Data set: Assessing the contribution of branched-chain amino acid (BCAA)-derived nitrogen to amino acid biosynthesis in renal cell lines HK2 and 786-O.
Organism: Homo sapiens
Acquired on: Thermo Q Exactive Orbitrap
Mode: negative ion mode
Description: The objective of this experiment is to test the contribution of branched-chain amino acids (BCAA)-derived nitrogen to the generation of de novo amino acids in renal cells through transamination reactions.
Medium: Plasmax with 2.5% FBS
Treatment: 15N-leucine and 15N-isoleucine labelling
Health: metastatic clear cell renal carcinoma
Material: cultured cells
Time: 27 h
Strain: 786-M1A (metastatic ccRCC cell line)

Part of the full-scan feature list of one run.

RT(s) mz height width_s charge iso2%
607 157.123 1.0e6 24 - -
608 131.046 4.6e6 14 1 -
608 87.045 1.3e6 24 - -
616 94.980 8.2e6 25 - -
621 172.957 7.8e6 43 - -
621 232.924 1.7e6 38 - -
621 154.947 1.5e6 28 - -
622 87.045 1.3e6 8 - -
623 161.045 8.7e6 11 1 1
626 218.066 4.5e6 9 1 2
626 219.063 1.2e6 10 1 -
626 103.053 1.1e6 5 - -
628 146.045 1.4e8 5 - -
629 308.071 7.3e6 14 1 4
631 306.076 2.1e8 15 - -
631 307.072 4.9e7 15 - -
631 328.057 3.1e6 17 - -
631 613.159 2.6e6 10 1 27
631 152.534 2.3e6 14 - -
631 146.037 1.1e6 16 - -
632 147.042 7.5e7 6 1 -
632 309.068 2.2e6 14 1 -
632 272.088 1.5e6 15 1 -
632 87.045 1.4e6 25 - -
633 188.056 4.1e6 16 1 -
633 146.039 2.2e6 15 - -
633 115.076 1.9e6 10 - -
633 189.053 1.1e6 15 - -
634 146.064 1.3e6 10 - -
634 308.080 1.2e6 17 - -
636 157.123 1.3e6 47 - -
637 146.045 3.6e8 14 1 1
637 147.042 9.6e7 5 1 1
637 128.035 2.9e7 15 1 1
637 102.056 2.7e7 11 1 1
637 129.032 8.0e6 14 1 -
637 103.053 7.1e6 15 1 -
637 315.080 3.7e6 14 - -
637 316.076 1.6e6 14 1 -
638 168.027 6.0e6 18 - -
639 146.041 2.9e6 9 - -
639 93.034 2.3e6 5 1 -
639 169.024 1.5e6 19 1 -
641 115.076 1.9e6 20 - -
642 662.101 8.2e6 13 1 10
642 540.052 2.8e6 14 1 8
642 143.107 1.2e6 52 - -
645 214.048 2.3e7 13 1 1
648 129.032 2.0e6 6 - -
650 91.022 1.8e6 10 - -
652 115.003 1.3e6 6 - -
652 154.012 1.2e6 5 1 -
653 132.030 7.2e7 6 1 1
653 133.027 1.9e7 6 1 1
655 174.040 7.9e6 11 1 2
655 175.037 1.5e6 11 1 -
656 88.040 2.7e6 14 1 -
656 115.003 1.7e6 10 1 -
656 154.012 1.6e6 9 1 -
656 287.049 1.5e6 13 1 7
657 93.034 2.2e6 77 - -
657 91.022 2.0e6 11 - -
658 174.088 2.0e6 14 1 -
658 131.082 1.4e6 15 1 6
661 101.060 2.1e6 77 - -
662 147.042 5.1e6 16 - -
662 91.022 2.1e6 31 - -
662 123.902 1.4e6 58 - -
663 143.107 1.2e6 25 - -
663 157.123 1.0e6 14 - -
672 154.947 1.7e6 9 - -
674 94.980 9.2e6 35 - -
674 87.045 1.3e6 9 - -
675 172.957 9.0e6 23 - -
675 232.924 1.6e6 24 - -
676 154.947 1.7e6 9 - -
676 244.058 1.0e6 25 - -
677 87.045 1.3e6 6 1 -
681 117.019 1.2e6 14 1 -
684 87.045 1.4e6 10 - -
685 147.029 1.2e7 13 1 1
685 129.019 1.9e6 14 1 -
690 145.014 2.9e7 9 1 1
690 101.024 8.0e6 10 1 1
692 179.055 4.5e7 11 1 1
692 242.051 1.3e6 16 1 -
694 359.119 3.4e6 11 1 3
694 146.045 2.4e6 9 - -
694 161.045 1.6e6 10 1 -
694 90.971 1.5e6 9 - -
695 215.032 1.8e6 11 1 31
696 87.045 1.3e6 23 - -
697 606.073 1.3e7 11 1 8
697 237.124 1.7e6 71 - -
697 302.533 1.3e6 11 2 -
699 628.055 1.0e6 13 1 8
700 91.022 2.0e6 24 1 -
700 210.028 1.4e6 10 1 -
701 115.076 1.8e6 11 - -
702 154.947 1.6e6 21 - -
704 172.957 8.2e6 27 - -
710 94.980 9.1e6 23 - -
713 194.905 6.4e6 18 - -
713 116.928 3.1e6 24 - -
713 115.076 1.8e6 11 - -
713 272.882 1.2e6 17 - -
713 195.905 1.0e6 18 1 -
714 134.894 1.8e7 4 - -
714 146.045 9.1e6 4 - -
714 147.042 2.5e6 4 - -
714 100.985 2.3e6 28 - -
714 90.971 1.8e6 25 - -
714 208.934 1.3e6 4 - -
714 215.032 1.2e6 4 - -
714 128.035 1.1e6 5 - -
714 102.056 1.1e6 22 - -
714 132.030 9.8e5 5 - -
715 133.014 1.2e8 5 1 1
715 143.107 1.2e6 42 - -
716 333.058 1.2e6 11 1 -
716 157.123 1.0e6 14 - -
718 115.076 1.7e6 5 - -
720 133.014 2.0e8 8 1 1
720 115.003 1.6e7 10 1 1
720 87.045 1.4e6 25 - -
721 96.969 9.0e6 4 - -
721 93.034 2.0e6 8 - -
721 90.971 1.7e6 5 - -
721 89.024 1.0e6 8 1 -
723 275.021 1.3e6 6 1 -
725 78.959 4.4e6 5 - -
725 115.076 1.9e6 14 - -
727 93.034 2.1e6 16 - -
727 230.990 1.6e6 9 - -
728 96.960 7.0e6 9 - -
730 96.969 9.9e7 8 - -
730 101.060 1.9e6 25 - -
732 176.935 2.7e7 8 1 2
733 314.905 1.8e6 29 - -
734 512.821 1.8e6 25 - -
734 158.925 1.4e6 30 - -
734 118.951 1.2e6 16 - -
734 152.926 1.0e6 65 - -
735 96.969 1.1e8 11 1 1
735 194.946 6.0e7 30 - -
735 176.935 3.1e7 18 1 1
735 292.923 1.5e7 33 - -
735 78.959 8.2e6 10 - -
735 254.912 5.2e6 21 - -
735 314.879 1.1e6 19 - -
737 174.946 5.4e6 16 - -
737 216.928 3.3e6 29 - -
737 334.879 2.1e6 25 1 -
737 236.902 1.2e6 19 - -
738 91.022 2.0e6 24 - -
738 390.899 1.7e6 31 - -
738 414.845 1.6e6 19 1 -
739 168.990 1.5e6 6 - -
739 426.021 1.3e6 33 - -
740 96.960 7.8e6 13 - -
740 412.881 1.3e6 39 - -
745 96.969 9.0e7 11 - -
747 91.022 2.0e6 20 - -
748 565.046 9.8e6 11 1 6
749 87.045 1.4e6 18 1 -
752 115.076 1.9e6 24 1 -
753 96.960 1.4e7 9 - -
753 78.959 5.4e6 10 - -
758 96.960 1.4e7 8 - -
758 93.034 2.1e6 176 - -
758 100.985 1.5e6 13 - -
762 78.959 4.1e6 9 - -
763 157.123 1.1e6 41 - -
765 194.936 4.1e6 40 - -
765 115.076 1.9e6 18 - -
767 96.960 1.6e7 18 1 1
767 101.060 2.0e6 19 - -
768 87.045 1.4e6 14 - -
769 196.894 1.7e7 62 - -
769 178.884 1.9e6 61 - -
769 197.894 1.8e6 63 1 -
769 157.123 9.9e5 6 - -
770 91.022 2.0e6 8 - -
773 100.985 1.8e6 16 - -
775 115.076 1.9e6 15 - -
778 96.969 3.1e7 10 - -
779 91.022 1.9e6 7 - -
779 100.985 1.8e6 8 1 -
781 78.959 2.9e6 14 - -
782 184.985 3.2e6 24 1 2
782 87.045 1.3e6 20 - -
783 173.008 1.9e6 5 - -
783 143.107 1.1e6 40 - -
784 78.959 2.1e6 16 - -
784 157.123 9.9e5 20 - -
786 101.060 1.9e6 14 - -
787 96.969 2.3e7 15 - -
788 96.960 1.5e7 14 - -
788 173.008 3.7e6 6 1 1
788 129.019 1.5e6 9 1 -
